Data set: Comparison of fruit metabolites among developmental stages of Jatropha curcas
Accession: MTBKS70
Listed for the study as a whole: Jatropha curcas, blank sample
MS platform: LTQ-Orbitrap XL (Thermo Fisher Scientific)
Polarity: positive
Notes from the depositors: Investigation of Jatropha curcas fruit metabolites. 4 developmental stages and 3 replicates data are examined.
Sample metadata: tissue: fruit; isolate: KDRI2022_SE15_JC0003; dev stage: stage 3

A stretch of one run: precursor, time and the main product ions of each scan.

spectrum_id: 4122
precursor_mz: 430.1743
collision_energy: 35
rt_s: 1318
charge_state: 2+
productMz: [249.155, 339.744, 373.092, 407.347, 412.229, 416.195, 421.278, 712.191, 772.201, 773.295]
rel_int: [20.4, 10.0, 9.6, 100.0, 30.5, 27.0, 74.9, 8.9, 55.5, 19.5]

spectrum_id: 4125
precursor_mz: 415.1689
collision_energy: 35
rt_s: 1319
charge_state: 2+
productMz: [219.081, 324.724, 343.172, 363.886, 386.651, 387.372, 392.383, 401.366, 406.155, 430.188]
rel_int: [10.7, 7.6, 8.1, 8.1, 61.6, 33.4, 100.0, 12.5, 7.9, 11.8]

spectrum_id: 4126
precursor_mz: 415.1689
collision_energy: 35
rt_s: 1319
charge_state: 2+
productMz: [219.075, 324.731, 343.187, 363.863, 386.867, 392.438, 401.173, 401.984, 406.135, 430.181]
rel_int: [10.1, 7.6, 7.7, 7.9, 72.6, 100.0, 10.4, 5.4, 9.7, 11.3]

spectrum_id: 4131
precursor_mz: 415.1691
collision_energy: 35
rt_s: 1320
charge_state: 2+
productMz: [219.105, 337.095, 343.157, 367.121, 386.845, 392.367, 397.028, 401.137, 406.111, 430.188]
rel_int: [10.8, 9.5, 9.0, 14.1, 93.5, 100.0, 14.6, 9.6, 7.7, 12.1]

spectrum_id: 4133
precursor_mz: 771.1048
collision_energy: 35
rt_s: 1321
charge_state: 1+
productMz: [233.101, 243.060, 261.041, 278.837, 305.030, 412.926, 430.848, 448.992, 583.038, 618.727]
rel_int: [23.9, 8.3, 70.2, 48.9, 100.0, 13.6, 50.0, 11.7, 9.9, 7.1]

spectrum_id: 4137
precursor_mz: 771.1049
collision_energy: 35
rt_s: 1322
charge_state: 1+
productMz: [233.127, 243.024, 261.023, 278.901, 304.954, 413.044, 430.864, 448.990, 582.853, 618.829]
rel_int: [27.3, 11.2, 69.4, 39.4, 100.0, 15.3, 58.3, 11.3, 10.5, 8.4]

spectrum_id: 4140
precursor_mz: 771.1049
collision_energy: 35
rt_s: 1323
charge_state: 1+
productMz: [233.026, 260.992, 262.084, 278.939, 279.829, 304.921, 305.920, 431.126, 432.062, 744.362]
rel_int: [16.4, 100.0, 56.3, 73.7, 42.8, 54.2, 33.8, 27.8, 28.9, 16.5]

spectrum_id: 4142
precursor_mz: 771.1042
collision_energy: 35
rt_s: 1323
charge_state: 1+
productMz: [233.073, 243.076, 261.040, 278.913, 304.967, 412.932, 430.950, 449.089, 600.919, 618.779]
rel_int: [22.2, 11.3, 64.6, 44.6, 100.0, 17.6, 49.2, 8.7, 7.8, 8.8]

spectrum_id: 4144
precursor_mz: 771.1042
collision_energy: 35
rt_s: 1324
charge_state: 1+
productMz: [233.071, 261.036, 278.910, 304.926, 305.954, 412.901, 430.859, 448.975, 582.877, 618.696]
rel_int: [20.2, 55.7, 39.7, 100.0, 9.1, 12.1, 50.7, 10.4, 8.7, 9.2]

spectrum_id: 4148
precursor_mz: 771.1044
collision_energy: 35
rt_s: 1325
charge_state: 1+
productMz: [233.150, 243.104, 261.050, 278.879, 304.938, 413.026, 430.312, 430.995, 449.007, 582.993]
rel_int: [24.2, 10.6, 63.6, 41.8, 100.0, 11.6, 9.6, 44.4, 9.7, 10.0]

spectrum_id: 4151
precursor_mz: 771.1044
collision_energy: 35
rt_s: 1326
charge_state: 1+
productMz: [233.033, 261.038, 278.911, 304.926, 306.026, 412.965, 430.298, 430.969, 448.976, 582.900]
rel_int: [21.9, 66.3, 38.1, 100.0, 9.4, 15.2, 10.2, 44.6, 12.8, 10.0]

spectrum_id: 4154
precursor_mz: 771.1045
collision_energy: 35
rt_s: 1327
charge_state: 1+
productMz: [233.123, 243.137, 261.007, 278.975, 304.930, 413.059, 431.026, 448.948, 582.977, 618.916]
rel_int: [29.1, 9.0, 72.9, 32.0, 100.0, 16.5, 40.7, 8.5, 8.7, 7.0]

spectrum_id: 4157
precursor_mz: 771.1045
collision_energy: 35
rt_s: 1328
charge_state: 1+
productMz: [233.137, 261.010, 278.907, 304.948, 306.092, 413.029, 430.882, 448.871, 582.898, 618.838]
rel_int: [22.7, 65.8, 38.7, 100.0, 9.0, 14.1, 49.4, 9.9, 11.8, 7.3]

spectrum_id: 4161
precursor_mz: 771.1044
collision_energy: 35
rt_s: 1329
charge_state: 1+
productMz: [233.115, 242.986, 260.976, 279.032, 304.929, 412.943, 430.293, 430.962, 448.984, 583.005]
rel_int: [25.3, 9.7, 65.9, 30.1, 100.0, 15.3, 13.0, 45.5, 10.5, 9.9]

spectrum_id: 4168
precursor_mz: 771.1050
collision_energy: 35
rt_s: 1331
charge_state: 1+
productMz: [233.138, 243.171, 261.063, 278.300, 279.043, 304.938, 413.035, 430.412, 431.063, 449.062]
rel_int: [23.0, 10.1, 71.6, 8.6, 37.4, 100.0, 15.3, 16.6, 29.9, 10.7]

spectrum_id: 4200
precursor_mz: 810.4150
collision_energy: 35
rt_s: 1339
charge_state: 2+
productMz: [665.843, 680.034, 736.371, 737.011, 788.143, 802.066, 1065.431, 1164.486, 1165.438, 1221.501]
rel_int: [13.7, 85.8, 100.0, 73.3, 26.6, 53.5, 15.5, 32.0, 19.4, 14.6]

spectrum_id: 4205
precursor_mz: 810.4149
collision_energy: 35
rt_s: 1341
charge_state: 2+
productMz: [666.154, 680.061, 681.034, 722.639, 736.584, 737.516, 787.794, 802.028, 1164.408, 1165.543]
rel_int: [12.9, 54.2, 12.3, 13.2, 100.0, 19.6, 9.7, 12.6, 19.7, 13.6]

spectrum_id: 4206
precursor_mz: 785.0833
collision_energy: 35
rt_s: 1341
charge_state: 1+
productMz: [233.096, 261.089, 262.132, 278.985, 280.045, 337.039, 338.111, 445.060, 446.173, 616.124]
rel_int: [17.0, 44.2, 29.0, 30.3, 17.3, 100.0, 57.3, 32.9, 41.1, 18.2]

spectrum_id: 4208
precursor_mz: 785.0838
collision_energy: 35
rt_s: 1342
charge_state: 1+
productMz: [233.140, 261.059, 279.005, 303.086, 319.006, 337.076, 338.150, 445.072, 462.944, 615.069]
rel_int: [13.5, 53.0, 20.5, 28.0, 23.4, 100.0, 11.7, 48.2, 19.1, 18.8]

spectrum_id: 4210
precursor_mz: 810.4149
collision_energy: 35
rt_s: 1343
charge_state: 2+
productMz: [666.053, 679.796, 680.597, 722.598, 736.560, 737.569, 788.034, 802.024, 1164.414, 1165.490]
rel_int: [14.7, 30.6, 36.2, 11.6, 100.0, 23.8, 16.6, 10.0, 20.3, 12.8]

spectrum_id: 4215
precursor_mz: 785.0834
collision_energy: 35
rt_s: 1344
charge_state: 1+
productMz: [261.041, 277.129, 279.118, 303.028, 318.975, 337.018, 338.144, 445.017, 463.057, 614.988]
rel_int: [43.0, 13.8, 20.2, 43.0, 28.1, 100.0, 16.0, 49.1, 14.4, 12.6]

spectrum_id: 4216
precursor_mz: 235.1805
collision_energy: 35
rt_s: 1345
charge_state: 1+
productMz: [86.032, 87.081]
rel_int: [100.0, 6.2]

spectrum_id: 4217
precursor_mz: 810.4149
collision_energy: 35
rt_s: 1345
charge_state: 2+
productMz: [666.509, 680.198, 681.013, 723.081, 736.764, 737.502, 788.518, 801.833, 802.537, 1165.531]
rel_int: [13.5, 51.4, 13.7, 14.5, 100.0, 34.5, 19.6, 14.1, 39.3, 22.6]

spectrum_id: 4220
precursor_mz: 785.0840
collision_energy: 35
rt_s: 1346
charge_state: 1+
productMz: [260.970, 277.048, 279.083, 303.082, 318.988, 337.011, 338.030, 445.012, 463.057, 614.912]
rel_int: [42.0, 23.7, 20.9, 47.5, 34.3, 100.0, 16.1, 41.5, 22.5, 15.1]

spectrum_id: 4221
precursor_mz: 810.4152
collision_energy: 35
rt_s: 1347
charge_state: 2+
productMz: [666.111, 680.104, 681.010, 722.586, 736.388, 737.127, 788.141, 802.162, 1164.492, 1165.519]
rel_int: [15.2, 70.5, 14.8, 18.4, 89.1, 100.0, 19.1, 32.1, 29.3, 15.6]

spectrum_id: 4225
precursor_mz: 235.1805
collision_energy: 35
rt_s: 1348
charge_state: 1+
productMz: [86.061, 87.065]
rel_int: [100.0, 6.9]

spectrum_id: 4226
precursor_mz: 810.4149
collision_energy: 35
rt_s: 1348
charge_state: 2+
productMz: [666.127, 679.782, 680.618, 722.595, 736.599, 737.602, 787.881, 801.749, 1164.461, 1165.492]
rel_int: [12.4, 24.2, 32.1, 12.4, 100.0, 16.7, 9.2, 23.5, 17.8, 9.8]

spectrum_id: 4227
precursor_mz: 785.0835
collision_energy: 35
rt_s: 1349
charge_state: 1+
productMz: [233.094, 261.018, 279.018, 303.150, 319.082, 337.035, 427.138, 445.009, 614.971, 632.942]
rel_int: [8.6, 40.5, 35.0, 8.6, 32.1, 100.0, 8.8, 40.7, 19.4, 8.8]

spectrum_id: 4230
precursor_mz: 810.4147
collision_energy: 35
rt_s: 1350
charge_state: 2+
productMz: [666.021, 679.783, 680.414, 722.708, 736.592, 737.581, 787.803, 801.708, 1164.512, 1165.448]
rel_int: [11.5, 24.8, 35.8, 11.6, 100.0, 16.1, 10.5, 14.3, 17.0, 10.7]

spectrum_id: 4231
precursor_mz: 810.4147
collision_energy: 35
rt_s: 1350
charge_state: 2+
productMz: [666.075, 679.829, 680.443, 681.139, 736.301, 737.019, 788.136, 801.980, 1164.501, 1165.534]
rel_int: [18.2, 45.1, 27.8, 14.1, 94.1, 100.0, 24.5, 51.7, 29.8, 15.2]

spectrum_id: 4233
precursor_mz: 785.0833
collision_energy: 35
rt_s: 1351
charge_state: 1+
productMz: [261.030, 279.129, 303.176, 318.997, 337.039, 427.020, 445.074, 489.095, 614.966, 633.017]
rel_int: [41.1, 24.7, 7.3, 38.7, 100.0, 10.2, 40.1, 8.6, 19.9, 12.9]

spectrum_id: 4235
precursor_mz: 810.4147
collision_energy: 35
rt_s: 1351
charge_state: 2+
productMz: [666.122, 680.059, 681.043, 722.397, 736.557, 737.426, 788.047, 801.752, 1164.483, 1165.530]
rel_int: [10.8, 44.7, 11.3, 8.9, 100.0, 14.8, 14.2, 12.1, 17.6, 10.8]

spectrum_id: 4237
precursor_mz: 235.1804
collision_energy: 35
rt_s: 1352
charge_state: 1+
productMz: [86.061, 87.145, 166.149]
rel_int: [100.0, 5.7, 2.2]

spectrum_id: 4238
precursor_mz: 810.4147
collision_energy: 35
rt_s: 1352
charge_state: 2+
productMz: [665.947, 680.095, 681.074, 722.612, 736.583, 737.461, 788.086, 801.742, 1164.441, 1165.437]
rel_int: [8.4, 47.8, 11.2, 12.4, 100.0, 19.1, 16.5, 21.7, 18.8, 11.3]

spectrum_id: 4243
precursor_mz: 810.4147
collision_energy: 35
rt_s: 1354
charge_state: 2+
productMz: [665.909, 666.533, 679.872, 680.557, 736.232, 736.837, 788.101, 802.013, 1164.485, 1165.560]
rel_int: [7.7, 7.5, 28.0, 26.9, 20.0, 100.0, 16.6, 24.4, 19.0, 11.6]

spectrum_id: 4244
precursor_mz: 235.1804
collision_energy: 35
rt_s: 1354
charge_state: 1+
productMz: [86.066, 87.083, 151.100, 166.112]
rel_int: [100.0, 55.3, 2.1, 18.3]

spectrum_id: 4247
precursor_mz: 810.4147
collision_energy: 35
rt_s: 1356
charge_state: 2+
productMz: [666.039, 680.065, 681.010, 722.622, 736.521, 737.492, 788.628, 801.964, 1164.445, 1165.469]
rel_int: [14.1, 49.6, 12.1, 13.0, 100.0, 22.4, 10.1, 35.0, 19.4, 12.0]

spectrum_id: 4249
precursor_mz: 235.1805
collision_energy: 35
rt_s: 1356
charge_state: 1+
productMz: [86.048, 87.055, 166.087]
rel_int: [100.0, 55.6, 19.4]

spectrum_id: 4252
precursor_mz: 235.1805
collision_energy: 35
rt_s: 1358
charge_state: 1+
productMz: [86.046, 87.036]
rel_int: [100.0, 5.2]

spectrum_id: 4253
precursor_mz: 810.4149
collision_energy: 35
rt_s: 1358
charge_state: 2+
productMz: [666.078, 680.094, 680.968, 722.709, 736.583, 737.534, 788.676, 801.811, 1164.369, 1165.470]
rel_int: [11.5, 46.1, 12.0, 12.6, 100.0, 23.8, 11.2, 29.3, 17.1, 11.4]

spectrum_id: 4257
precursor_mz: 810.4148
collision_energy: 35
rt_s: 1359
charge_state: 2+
productMz: [666.081, 679.867, 680.602, 722.647, 736.554, 737.533, 788.499, 802.009, 1164.391, 1165.481]
rel_int: [13.8, 29.5, 28.2, 12.2, 100.0, 23.5, 10.7, 24.7, 17.5, 14.2]

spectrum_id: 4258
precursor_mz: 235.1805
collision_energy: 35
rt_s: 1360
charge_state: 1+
productMz: [86.071, 87.128]
rel_int: [100.0, 5.0]

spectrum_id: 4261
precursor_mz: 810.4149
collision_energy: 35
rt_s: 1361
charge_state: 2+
productMz: [666.077, 679.874, 680.609, 722.620, 736.567, 737.569, 788.097, 801.752, 1164.494, 1165.476]
rel_int: [13.0, 37.3, 17.9, 13.6, 100.0, 16.4, 14.2, 13.8, 17.0, 10.7]

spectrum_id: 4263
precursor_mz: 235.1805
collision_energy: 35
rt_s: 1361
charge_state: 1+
productMz: [86.034, 87.048]
rel_int: [100.0, 5.6]

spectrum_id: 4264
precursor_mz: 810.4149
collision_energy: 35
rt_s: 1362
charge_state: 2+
productMz: [666.070, 679.899, 680.627, 722.651, 736.610, 737.673, 788.019, 801.744, 1164.459, 1165.450]
rel_int: [10.5, 27.7, 22.9, 10.4, 100.0, 16.6, 12.6, 23.6, 16.3, 9.8]

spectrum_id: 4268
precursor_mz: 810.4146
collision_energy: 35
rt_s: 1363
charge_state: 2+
productMz: [666.543, 679.782, 680.509, 736.326, 736.954, 737.593, 787.886, 788.631, 802.139, 1164.419]
rel_int: [15.3, 46.5, 49.8, 100.0, 60.0, 29.6, 16.3, 16.9, 16.8, 32.4]

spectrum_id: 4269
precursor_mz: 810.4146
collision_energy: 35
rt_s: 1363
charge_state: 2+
productMz: [666.554, 679.852, 680.652, 723.142, 736.575, 737.537, 788.089, 802.030, 1164.457, 1165.516]
rel_int: [10.4, 33.4, 32.7, 8.3, 100.0, 24.8, 17.2, 27.3, 20.1, 12.7]

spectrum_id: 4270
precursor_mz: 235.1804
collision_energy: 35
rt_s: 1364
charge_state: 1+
productMz: [86.088, 87.130]
rel_int: [100.0, 5.7]

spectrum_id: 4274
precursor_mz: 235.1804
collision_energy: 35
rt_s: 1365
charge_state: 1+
productMz: [86.051, 87.123]
rel_int: [100.0, 6.3]

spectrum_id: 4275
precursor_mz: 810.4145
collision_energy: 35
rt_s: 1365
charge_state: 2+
productMz: [679.904, 680.517, 736.294, 736.919, 737.626, 787.858, 788.613, 801.905, 1164.452, 1165.526]
rel_int: [62.1, 46.1, 100.0, 87.2, 39.7, 18.1, 19.2, 62.9, 33.7, 23.0]

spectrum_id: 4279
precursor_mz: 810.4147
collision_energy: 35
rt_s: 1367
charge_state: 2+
productMz: [666.128, 679.798, 680.616, 736.312, 737.057, 788.077, 793.066, 801.750, 1164.501, 1165.513]
rel_int: [19.8, 46.6, 48.1, 85.8, 100.0, 24.9, 10.6, 22.7, 29.9, 15.6]

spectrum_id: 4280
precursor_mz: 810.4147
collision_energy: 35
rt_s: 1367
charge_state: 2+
productMz: [666.011, 679.735, 680.631, 722.599, 736.315, 737.087, 788.499, 801.835, 1164.483, 1165.526]
rel_int: [19.5, 41.5, 48.4, 16.1, 74.0, 100.0, 14.2, 42.3, 35.0, 15.2]

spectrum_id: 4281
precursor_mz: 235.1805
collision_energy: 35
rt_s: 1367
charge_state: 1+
productMz: [86.071, 87.149]
rel_int: [100.0, 5.9]

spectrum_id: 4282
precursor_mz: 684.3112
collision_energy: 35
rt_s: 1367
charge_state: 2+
productMz: [512.404, 568.893, 618.373, 639.366, 657.234, 910.320, 1023.479, 1136.335, 1235.419]
rel_int: [2.5, 5.2, 100.0, 20.7, 3.3, 7.9, 3.0, 2.1, 5.9]

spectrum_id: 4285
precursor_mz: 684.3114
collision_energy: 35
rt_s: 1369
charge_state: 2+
productMz: [512.372, 568.964, 618.295, 618.961, 639.463, 640.424, 657.561, 910.331, 911.275, 1235.492]
rel_int: [3.6, 6.3, 100.0, 69.7, 35.6, 5.3, 5.7, 9.4, 5.7, 5.4]

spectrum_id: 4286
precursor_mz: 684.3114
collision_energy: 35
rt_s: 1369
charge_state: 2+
productMz: [568.957, 618.460, 619.421, 639.433, 640.422, 657.303, 910.296, 911.333, 1235.369, 1236.489]
rel_int: [3.3, 100.0, 19.7, 23.8, 4.4, 3.2, 5.2, 3.0, 3.8, 2.6]

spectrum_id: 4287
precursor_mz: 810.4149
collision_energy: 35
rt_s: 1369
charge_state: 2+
productMz: [666.193, 680.252, 722.728, 736.312, 737.090, 788.309, 801.848, 802.472, 1164.542, 1165.453]
rel_int: [13.9, 53.4, 14.9, 33.3, 100.0, 15.8, 22.2, 41.7, 15.8, 18.9]

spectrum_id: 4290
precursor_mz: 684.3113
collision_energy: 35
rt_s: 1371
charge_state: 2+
productMz: [568.685, 569.466, 617.669, 618.326, 618.938, 639.127, 639.931, 657.536, 910.263, 1235.418]
rel_int: [4.7, 5.0, 19.7, 100.0, 74.8, 23.6, 19.8, 8.3, 10.3, 6.6]

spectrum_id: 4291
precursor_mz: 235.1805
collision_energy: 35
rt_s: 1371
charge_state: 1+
productMz: [86.047, 87.084]
rel_int: [100.0, 6.4]

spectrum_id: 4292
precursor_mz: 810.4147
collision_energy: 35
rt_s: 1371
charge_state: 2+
productMz: [666.516, 680.153, 681.024, 722.685, 736.356, 737.032, 788.422, 802.053, 1164.426, 1165.505]
rel_int: [14.5, 70.0, 14.4, 17.3, 43.6, 100.0, 23.0, 71.5, 24.6, 21.7]

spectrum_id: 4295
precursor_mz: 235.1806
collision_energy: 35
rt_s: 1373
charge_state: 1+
productMz: [86.044, 87.050]
rel_int: [100.0, 5.2]

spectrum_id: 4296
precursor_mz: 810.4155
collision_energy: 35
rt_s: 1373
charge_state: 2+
productMz: [665.857, 679.804, 680.590, 736.616, 737.623, 788.109, 801.940, 1065.436, 1164.445, 1165.525]
rel_int: [8.1, 24.7, 32.4, 100.0, 17.1, 15.2, 27.3, 9.3, 19.3, 11.9]

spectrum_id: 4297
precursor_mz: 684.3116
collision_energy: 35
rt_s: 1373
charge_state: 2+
productMz: [512.264, 568.753, 617.730, 618.386, 639.182, 639.929, 657.076, 910.213, 1023.311, 1235.322]
rel_int: [2.6, 3.7, 25.5, 100.0, 23.4, 5.1, 5.4, 9.0, 2.6, 5.4]

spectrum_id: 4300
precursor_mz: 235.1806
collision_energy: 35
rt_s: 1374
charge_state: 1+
productMz: [86.051, 87.096, 166.078]
rel_int: [100.0, 5.4, 2.2]

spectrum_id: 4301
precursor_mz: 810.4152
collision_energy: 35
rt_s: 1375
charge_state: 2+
productMz: [666.100, 680.047, 681.029, 722.575, 736.360, 737.188, 787.861, 801.731, 1164.496, 1165.522]
rel_int: [16.7, 66.3, 16.1, 17.3, 71.0, 100.0, 14.1, 39.2, 25.0, 16.6]

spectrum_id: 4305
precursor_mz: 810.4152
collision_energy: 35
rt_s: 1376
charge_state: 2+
productMz: [680.069, 681.001, 722.635, 736.326, 736.949, 737.599, 788.053, 801.746, 1164.435, 1165.478]
rel_int: [79.6, 16.2, 20.8, 100.0, 62.4, 26.8, 22.8, 18.4, 31.2, 18.3]

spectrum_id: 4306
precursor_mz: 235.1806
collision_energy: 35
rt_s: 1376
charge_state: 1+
productMz: [86.054, 87.080, 166.205]
rel_int: [100.0, 5.7, 2.1]

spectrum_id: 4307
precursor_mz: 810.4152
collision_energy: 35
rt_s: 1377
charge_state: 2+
productMz: [666.082, 679.872, 680.688, 722.635, 736.615, 737.621, 788.578, 801.811, 1164.452, 1165.506]
rel_int: [11.4, 27.3, 25.4, 11.8, 100.0, 16.8, 9.2, 23.5, 17.7, 10.6]

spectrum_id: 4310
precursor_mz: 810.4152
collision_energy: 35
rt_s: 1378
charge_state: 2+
productMz: [666.128, 679.767, 680.588, 723.240, 736.306, 737.058, 788.081, 801.787, 1164.435, 1165.497]
rel_int: [19.5, 46.2, 46.7, 13.9, 83.8, 100.0, 23.6, 16.6, 27.7, 18.8]

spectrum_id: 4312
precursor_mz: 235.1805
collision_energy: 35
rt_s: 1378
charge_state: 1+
productMz: [86.071, 87.087]
rel_int: [100.0, 5.8]

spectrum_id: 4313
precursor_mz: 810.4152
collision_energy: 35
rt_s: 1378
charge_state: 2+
productMz: [666.171, 679.876, 680.565, 736.602, 737.585, 787.816, 788.561, 801.795, 1164.430, 1165.452]
rel_int: [9.3, 27.9, 24.3, 100.0, 24.7, 8.4, 12.0, 22.5, 17.2, 10.5]

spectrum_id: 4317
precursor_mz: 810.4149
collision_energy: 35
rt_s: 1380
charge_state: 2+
productMz: [665.828, 679.876, 680.644, 736.397, 737.044, 788.045, 801.732, 802.459, 1164.485, 1165.495]
rel_int: [18.4, 52.5, 46.4, 100.0, 88.6, 29.3, 41.2, 19.4, 34.8, 23.9]

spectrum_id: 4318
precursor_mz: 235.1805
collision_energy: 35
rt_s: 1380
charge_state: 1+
productMz: [86.051, 87.119]
rel_int: [100.0, 5.8]

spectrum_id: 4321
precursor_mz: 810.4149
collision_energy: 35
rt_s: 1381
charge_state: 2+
productMz: [666.122, 680.056, 722.652, 736.567, 737.500, 787.860, 788.589, 801.894, 1164.490, 1165.507]
rel_int: [11.3, 53.2, 12.4, 100.0, 20.5, 8.5, 9.6, 14.5, 19.4, 9.9]

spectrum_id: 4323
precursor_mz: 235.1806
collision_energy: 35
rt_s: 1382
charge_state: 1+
productMz: [86.078, 87.124]
rel_int: [100.0, 5.9]

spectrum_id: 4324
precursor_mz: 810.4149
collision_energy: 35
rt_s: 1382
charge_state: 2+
productMz: [666.142, 680.079, 681.096, 722.399, 736.377, 737.036, 788.629, 801.745, 1164.444, 1165.492]
rel_int: [18.3, 85.0, 17.6, 13.9, 100.0, 89.0, 17.7, 36.9, 35.2, 18.4]

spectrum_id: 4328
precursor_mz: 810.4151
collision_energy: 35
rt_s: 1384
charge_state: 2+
productMz: [679.794, 680.409, 681.142, 722.640, 736.602, 737.597, 788.061, 801.989, 1164.480, 1165.519]
rel_int: [25.0, 21.2, 10.2, 12.1, 100.0, 16.2, 15.1, 26.3, 20.1, 10.4]

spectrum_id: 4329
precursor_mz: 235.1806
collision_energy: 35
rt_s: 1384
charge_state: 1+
productMz: [86.019, 87.066]
rel_int: [100.0, 5.6]

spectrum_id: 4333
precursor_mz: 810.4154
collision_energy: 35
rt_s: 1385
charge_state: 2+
productMz: [666.086, 679.876, 680.528, 722.616, 736.526, 737.534, 788.111, 802.126, 1164.442, 1165.490]
rel_int: [14.1, 34.4, 23.9, 13.1, 100.0, 24.5, 18.0, 11.7, 20.1, 10.9]

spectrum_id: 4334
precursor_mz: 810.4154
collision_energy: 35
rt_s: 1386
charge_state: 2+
productMz: [680.072, 681.129, 723.096, 736.605, 737.485, 788.043, 801.988, 1065.404, 1164.415, 1165.534]
rel_int: [49.0, 11.3, 7.8, 100.0, 13.6, 13.4, 26.8, 8.1, 18.2, 12.7]

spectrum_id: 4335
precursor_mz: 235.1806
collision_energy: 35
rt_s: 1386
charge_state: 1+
productMz: [86.043, 87.122]
rel_int: [100.0, 5.1]

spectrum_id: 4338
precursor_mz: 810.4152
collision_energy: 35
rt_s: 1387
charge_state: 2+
productMz: [666.101, 680.044, 681.120, 722.620, 736.571, 737.509, 801.803, 1164.385, 1165.497, 1221.538]
rel_int: [13.1, 55.3, 13.8, 15.3, 100.0, 21.3, 15.7, 19.2, 12.5, 9.6]

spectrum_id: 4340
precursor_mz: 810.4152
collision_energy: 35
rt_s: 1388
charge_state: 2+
productMz: [666.098, 680.092, 681.065, 722.407, 736.592, 737.559, 788.060, 801.808, 1164.452, 1165.507]
rel_int: [12.4, 48.6, 8.0, 8.6, 100.0, 22.9, 14.8, 22.5, 15.7, 10.5]

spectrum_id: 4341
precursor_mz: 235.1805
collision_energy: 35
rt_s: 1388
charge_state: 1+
productMz: [86.017, 87.076]
rel_int: [100.0, 5.8]

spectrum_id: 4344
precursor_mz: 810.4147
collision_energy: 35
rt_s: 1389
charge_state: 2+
productMz: [680.042, 681.019, 722.641, 736.311, 737.048, 787.947, 801.726, 1065.490, 1164.482, 1165.516]
rel_int: [68.3, 17.6, 19.1, 87.7, 100.0, 17.2, 20.6, 13.7, 30.1, 19.3]

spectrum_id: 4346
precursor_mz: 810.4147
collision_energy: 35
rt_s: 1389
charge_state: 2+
productMz: [666.091, 680.071, 681.108, 722.647, 736.606, 737.621, 787.884, 802.102, 1164.437, 1165.469]
rel_int: [12.5, 47.2, 11.7, 11.3, 100.0, 19.0, 11.1, 27.8, 18.6, 10.6]

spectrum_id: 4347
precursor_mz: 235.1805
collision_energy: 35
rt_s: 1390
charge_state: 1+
productMz: [86.033, 87.100]
rel_int: [100.0, 5.8]

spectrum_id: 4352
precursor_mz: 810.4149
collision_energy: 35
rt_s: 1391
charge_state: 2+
productMz: [666.048, 680.037, 681.058, 722.548, 736.630, 737.561, 801.723, 1164.435, 1165.474, 1221.526]
rel_int: [17.0, 45.8, 9.8, 12.0, 100.0, 16.7, 14.5, 20.0, 11.4, 8.5]

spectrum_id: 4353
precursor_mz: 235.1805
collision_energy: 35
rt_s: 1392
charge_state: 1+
productMz: [86.055]
rel_int: [100.0]

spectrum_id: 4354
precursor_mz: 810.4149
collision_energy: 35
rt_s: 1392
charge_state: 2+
productMz: [680.203, 680.988, 723.032, 736.690, 737.478, 788.224, 801.758, 802.487, 1164.441, 1165.545]
rel_int: [52.9, 13.4, 12.0, 100.0, 25.6, 15.2, 29.9, 34.6, 16.3, 21.7]

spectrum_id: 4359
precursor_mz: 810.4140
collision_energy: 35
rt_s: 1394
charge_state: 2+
productMz: [666.205, 680.175, 680.978, 722.649, 736.422, 737.095, 788.241, 802.164, 1164.475, 1165.499]
rel_int: [16.6, 57.1, 13.7, 13.0, 39.9, 100.0, 13.4, 63.9, 13.5, 23.7]

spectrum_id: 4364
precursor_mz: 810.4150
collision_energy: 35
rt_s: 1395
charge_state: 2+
productMz: [665.871, 680.035, 681.040, 722.759, 736.566, 737.584, 788.105, 801.848, 1164.489, 1165.483]
rel_int: [8.8, 49.5, 9.9, 13.4, 100.0, 22.6, 17.6, 13.8, 20.4, 12.1]

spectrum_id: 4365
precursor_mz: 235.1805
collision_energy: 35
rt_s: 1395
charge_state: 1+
productMz: [86.058, 87.073, 151.045, 166.020]
rel_int: [100.0, 54.6, 2.2, 16.7]

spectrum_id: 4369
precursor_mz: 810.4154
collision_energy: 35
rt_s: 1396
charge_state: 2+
productMz: [680.088, 680.937, 723.166, 736.359, 737.092, 788.089, 801.715, 1065.447, 1164.467, 1165.531]
rel_int: [74.1, 13.6, 12.4, 100.0, 90.3, 27.8, 16.6, 13.2, 30.3, 20.2]

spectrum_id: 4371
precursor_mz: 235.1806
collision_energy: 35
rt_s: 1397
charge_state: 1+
productMz: [86.034, 87.066, 151.055, 166.035]
rel_int: [100.0, 52.0, 2.5, 19.3]

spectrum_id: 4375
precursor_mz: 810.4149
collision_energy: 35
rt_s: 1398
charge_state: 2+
productMz: [666.072, 679.814, 680.572, 723.260, 736.300, 737.036, 788.128, 801.868, 1164.484, 1165.494]
rel_int: [25.6, 47.2, 51.8, 16.7, 96.9, 100.0, 26.8, 26.9, 29.7, 18.9]

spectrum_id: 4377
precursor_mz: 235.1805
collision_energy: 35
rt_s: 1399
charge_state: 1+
productMz: [86.076, 87.049, 151.182, 166.090]
rel_int: [100.0, 54.1, 2.2, 16.5]

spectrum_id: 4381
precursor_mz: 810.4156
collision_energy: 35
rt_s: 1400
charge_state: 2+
productMz: [666.081, 679.886, 680.546, 723.098, 736.364, 737.132, 788.060, 801.730, 1164.438, 1165.548]
rel_int: [19.5, 45.6, 43.3, 13.3, 93.0, 100.0, 25.2, 38.7, 31.5, 16.6]

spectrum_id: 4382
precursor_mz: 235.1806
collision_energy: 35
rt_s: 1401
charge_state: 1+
productMz: [86.074, 87.068, 151.120, 166.156]
rel_int: [100.0, 51.7, 3.0, 19.0]

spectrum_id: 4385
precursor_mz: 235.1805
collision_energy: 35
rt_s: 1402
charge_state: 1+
productMz: [86.025]
rel_int: [100.0]

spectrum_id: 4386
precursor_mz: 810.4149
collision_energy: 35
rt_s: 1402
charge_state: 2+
productMz: [665.924, 679.789, 680.536, 736.313, 736.913, 737.566, 788.166, 802.018, 1164.445, 1165.461]
rel_int: [18.7, 46.8, 52.6, 100.0, 85.2, 29.0, 31.4, 40.0, 32.8, 20.5]

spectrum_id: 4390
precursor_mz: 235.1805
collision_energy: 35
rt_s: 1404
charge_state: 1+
productMz: [86.047, 87.102]
rel_int: [100.0, 5.8]

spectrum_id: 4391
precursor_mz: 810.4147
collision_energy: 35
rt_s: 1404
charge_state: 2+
productMz: [679.762, 680.599, 722.648, 736.303, 736.919, 737.597, 788.156, 801.931, 1164.466, 1165.495]
rel_int: [45.7, 54.5, 22.8, 100.0, 88.7, 40.9, 29.6, 60.8, 32.6, 20.5]

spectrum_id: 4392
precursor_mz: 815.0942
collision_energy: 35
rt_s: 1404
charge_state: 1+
productMz: [275.061, 319.033, 321.101, 334.959, 337.056, 352.975, 746.997, 764.920, 778.939, 796.875]
rel_int: [21.2, 21.3, 29.5, 55.8, 38.6, 22.6, 15.5, 100.0, 11.1, 36.7]

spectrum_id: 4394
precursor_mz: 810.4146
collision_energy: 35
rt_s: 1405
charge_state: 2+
productMz: [666.037, 679.723, 680.605, 736.344, 737.144, 788.069, 802.043, 1164.499, 1165.502, 1221.546]
rel_int: [20.2, 42.5, 57.9, 100.0, 95.7, 24.6, 21.0, 28.9, 19.6, 15.6]

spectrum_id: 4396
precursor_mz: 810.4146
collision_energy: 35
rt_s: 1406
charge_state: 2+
productMz: [666.096, 680.036, 681.052, 722.604, 736.397, 737.172, 787.842, 802.035, 1164.503, 1165.528]
rel_int: [20.3, 80.5, 20.0, 21.1, 99.8, 100.0, 16.0, 40.3, 32.5, 19.8]

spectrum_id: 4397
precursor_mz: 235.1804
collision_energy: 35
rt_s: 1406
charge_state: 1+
productMz: [86.038]
rel_int: [100.0]

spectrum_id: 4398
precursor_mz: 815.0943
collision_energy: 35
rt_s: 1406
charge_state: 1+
productMz: [263.120, 275.004, 319.071, 321.047, 335.056, 336.981, 353.051, 747.009, 764.886, 797.123]
rel_int: [12.3, 17.3, 24.8, 32.2, 66.2, 51.0, 26.9, 12.4, 100.0, 27.1]

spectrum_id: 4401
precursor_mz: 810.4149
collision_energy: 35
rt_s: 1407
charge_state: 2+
productMz: [666.178, 679.848, 680.580, 722.643, 736.275, 737.089, 788.108, 801.774, 1164.544, 1165.502]
rel_int: [16.5, 45.3, 39.3, 17.9, 81.0, 100.0, 21.9, 19.8, 29.9, 18.1]

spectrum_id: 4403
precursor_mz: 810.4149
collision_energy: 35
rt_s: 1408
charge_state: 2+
productMz: [666.017, 680.022, 681.085, 722.637, 736.327, 736.956, 737.566, 788.600, 801.840, 1164.510]
rel_int: [15.5, 79.8, 15.6, 20.7, 100.0, 62.3, 28.8, 16.9, 38.4, 33.1]

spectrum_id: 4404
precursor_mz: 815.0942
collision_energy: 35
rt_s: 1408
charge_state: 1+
productMz: [263.039, 275.056, 319.115, 320.986, 334.971, 337.049, 352.982, 746.942, 764.890, 796.860]
rel_int: [11.6, 16.5, 20.5, 34.5, 70.9, 54.2, 25.6, 14.4, 100.0, 39.9]

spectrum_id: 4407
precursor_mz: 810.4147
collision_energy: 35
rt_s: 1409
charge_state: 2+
productMz: [666.112, 679.803, 680.555, 736.380, 737.050, 787.799, 788.596, 801.809, 1164.425, 1165.535]
rel_int: [20.6, 45.2, 46.1, 100.0, 84.9, 15.9, 18.1, 24.7, 30.9, 19.7]

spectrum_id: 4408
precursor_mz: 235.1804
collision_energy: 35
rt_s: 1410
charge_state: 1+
productMz: [86.062, 87.058, 166.152]
rel_int: [100.0, 5.5, 2.1]

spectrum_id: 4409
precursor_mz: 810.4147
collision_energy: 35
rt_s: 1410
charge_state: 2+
productMz: [666.576, 679.815, 680.488, 722.632, 736.249, 737.016, 788.184, 801.956, 1164.466, 1165.538]
rel_int: [17.7, 46.3, 50.1, 23.9, 96.6, 100.0, 24.7, 51.9, 32.6, 22.6]

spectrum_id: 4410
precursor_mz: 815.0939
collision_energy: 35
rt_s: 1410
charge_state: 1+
productMz: [263.081, 274.984, 319.006, 320.969, 334.927, 337.128, 352.888, 746.933, 764.873, 796.889]
rel_int: [12.5, 16.9, 21.9, 34.4, 65.8, 64.0, 29.3, 15.6, 100.0, 39.1]

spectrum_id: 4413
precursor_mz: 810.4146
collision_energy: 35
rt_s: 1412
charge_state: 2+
productMz: [666.100, 679.847, 680.577, 722.638, 736.331, 737.018, 787.805, 801.962, 1164.451, 1165.490]
rel_int: [19.4, 45.2, 45.0, 18.5, 78.6, 100.0, 14.0, 38.9, 30.0, 19.1]

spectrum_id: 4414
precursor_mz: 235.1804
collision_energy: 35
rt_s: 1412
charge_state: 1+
productMz: [86.055, 87.081]
rel_int: [100.0, 6.0]

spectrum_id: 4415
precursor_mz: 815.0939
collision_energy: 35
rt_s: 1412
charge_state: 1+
productMz: [275.035, 319.063, 321.052, 335.063, 336.990, 352.917, 764.951, 778.991, 796.474, 797.086]
rel_int: [15.9, 20.7, 32.1, 71.4, 63.6, 29.0, 100.0, 11.4, 11.1, 35.5]
